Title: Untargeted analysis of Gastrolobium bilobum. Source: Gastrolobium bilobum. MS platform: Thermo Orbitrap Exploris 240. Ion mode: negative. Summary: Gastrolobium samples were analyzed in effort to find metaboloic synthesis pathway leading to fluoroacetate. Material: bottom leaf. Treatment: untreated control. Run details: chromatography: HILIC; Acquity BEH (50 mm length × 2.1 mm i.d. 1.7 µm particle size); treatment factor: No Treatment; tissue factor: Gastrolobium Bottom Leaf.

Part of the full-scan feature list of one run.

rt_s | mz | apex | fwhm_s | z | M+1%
2 | 118.9242 | 6.5e4 | 4 | - | -
3 | 93.0079 | 4.6e5 | 2 | - | -
3 | 203.0748 | 1.2e5 | 1 | - | -
5 | 93.0081 | 3.8e5 | 1 | - | -
5 | 215.8767 | 5.6e4 | 3 | - | -
6 | 366.8573 | 5.3e4 | 7 | - | -
7 | 93.0079 | 4.3e5 | 1 | - | -
8 | 93.0079 | 4.2e5 | 6 | - | -
8 | 320.9967 | 6.3e4 | 1 | - | -
9 | 182.8966 | 1.1e5 | 1 | - | -
9 | 226.9784 | 1.1e5 | 1 | - | -
9 | 325.8624 | 8.7e4 | 1 | - | -
9 | 136.9099 | 8.6e4 | 2 | - | -
9 | 386.8413 | 2.0e5 | 1 | 1 | 12
9 | 326.9033 | 1.7e5 | 1 | - | -
9 | 205.8397 | 1.6e5 | 1 | - | -
9 | 207.8368 | 1.3e5 | 1 | - | -
9 | 336.8587 | 1.3e5 | 1 | - | -
9 | 248.8871 | 9.3e4 | 1 | - | -
9 | 394.8906 | 6.0e4 | 1 | - | -
9 | 180.9730 | 1.7e5 | 1 | - | -
9 | 248.9601 | 1.4e5 | 2 | - | -
9 | 98.9490 | 7.8e4 | 1 | - | -
9 | 264.9344 | 7.4e4 | 1 | - | -
9 | 191.9320 | 6.4e4 | 4 | - | -
9 | 147.9470 | 6.3e4 | 1 | - | -
9 | 130.9365 | 5.0e4 | 1 | - | -
9 | 683.1725 | 4.7e4 | 1 | - | -
9 | 129.9364 | 4.2e5 | 1 | - | -
9 | 335.8910 | 2.9e5 | 1 | 1 | 17
9 | 223.9086 | 1.4e5 | 2 | - | -
9 | 174.9261 | 1.2e5 | 1 | - | -
9 | 313.0787 | 7.7e4 | 1 | - | -
9 | 593.1228 | 6.9e4 | 1 | - | -
9 | 58.6057 | 6.0e4 | 1 | - | -
9 | 65.2653 | 5.4e4 | 1 | - | -
9 | 118.9926 | 3.4e5 | 5 | - | -
9 | 586.3740 | 2.6e5 | 1 | - | -
9 | 543.4420 | 2.0e5 | 1 | 1 | 36
9 | 172.9579 | 1.4e5 | 1 | - | -
9 | 115.9207 | 1.2e5 | 3 | - | -
9 | 461.1162 | 1.1e5 | 1 | 1 | 40
9 | 601.3605 | 8.7e4 | 1 | - | -
9 | 331.9327 | 8.6e4 | 1 | - | -
9 | 681.2965 | 7.9e4 | 1 | - | -
9 | 619.3722 | 7.5e4 | 1 | 1 | 52
9 | 101.9415 | 6.8e4 | 1 | - | -
9 | 385.8734 | 6.7e4 | 1 | - | -
9 | 257.9194 | 5.7e4 | 1 | - | -
9 | 85.9465 | 5.3e4 | 1 | - | -
9 | 129.9758 | 5.2e5 | 1 | - | -
9 | 250.1449 | 4.6e5 | 1 | 1 | 15
9 | 339.2330 | 2.3e5 | 1 | - | -
9 | 489.3948 | 1.8e5 | 1 | - | -
9 | 545.2991 | 1.6e5 | 1 | 1 | 30
9 | 218.9634 | 1.4e5 | 1 | - | -
9 | 349.8672 | 1.4e5 | 1 | - | -
9 | 490.3986 | 1.0e5 | 1 | - | -
9 | 602.3683 | 7.2e4 | 1 | - | -
9 | 553.2888 | 7.0e4 | 1 | - | -
9 | 367.9067 | 6.2e4 | 1 | - | -
9 | 236.9528 | 6.2e4 | 3 | - | -
9 | 491.3742 | 6.1e4 | 1 | - | -
9 | 144.9918 | 6.1e4 | 5 | - | -
9 | 165.0409 | 4.9e4 | 1 | - | -
9 | 147.9270 | 4.9e4 | 1 | - | -
10 | 220.1469 | 3.2e5 | 1 | - | -
10 | 273.8912 | 2.0e5 | 1 | - | -
10 | 171.9469 | 1.8e5 | 1 | - | -
10 | 195.9058 | 1.1e5 | 2 | - | -
10 | 133.0142 | 9.9e4 | 2 | - | -
10 | 88.0040 | 7.4e4 | 2 | - | -
10 | 599.3815 | 6.8e4 | 2 | - | -
10 | 145.0507 | 5.9e4 | 2 | - | -
10 | 316.0175 | 5.9e4 | 1 | - | -
10 | 306.1095 | 5.7e4 | 1 | - | -
10 | 315.9380 | 5.3e4 | 1 | - | -
10 | 561.2941 | 4.9e4 | 1 | - | -
10 | 277.9081 | 1.4e5 | 1 | - | -
10 | 87.0087 | 9.5e4 | 1 | - | -
10 | 547.3155 | 9.3e4 | 1 | - | -
10 | 630.3870 | 8.9e4 | 1 | - | -
10 | 521.3557 | 7.1e4 | 1 | - | -
10 | 102.9319 | 7.0e4 | 3 | - | -
10 | 359.0838 | 7.0e4 | 1 | - | -
10 | 353.2150 | 5.6e4 | 1 | - | -
10 | 583.3860 | 5.7e5 | 1 | 1 | 35
10 | 603.3771 | 5.5e5 | 1 | 1 | 33
10 | 299.9192 | 3.5e5 | 1 | 1 | 13
10 | 257.0346 | 3.2e5 | 1 | - | -
10 | 495.3692 | 2.2e5 | 1 | 1 | 34
10 | 98.9558 | 1.8e5 | 1 | - | -
10 | 346.1773 | 1.4e5 | 1 | - | -
10 | 63.9926 | 1.4e5 | 2 | - | -
10 | 148.0545 | 1.3e5 | 1 | - | -
10 | 142.9290 | 1.2e5 | 3 | - | -
10 | 98.9392 | 1.1e5 | 3 | - | -
10 | 564.3445 | 1.1e5 | 1 | 1 | 36
10 | 63.0440 | 1.0e5 | 1 | - | -
10 | 148.0502 | 8.8e4 | 1 | - | -
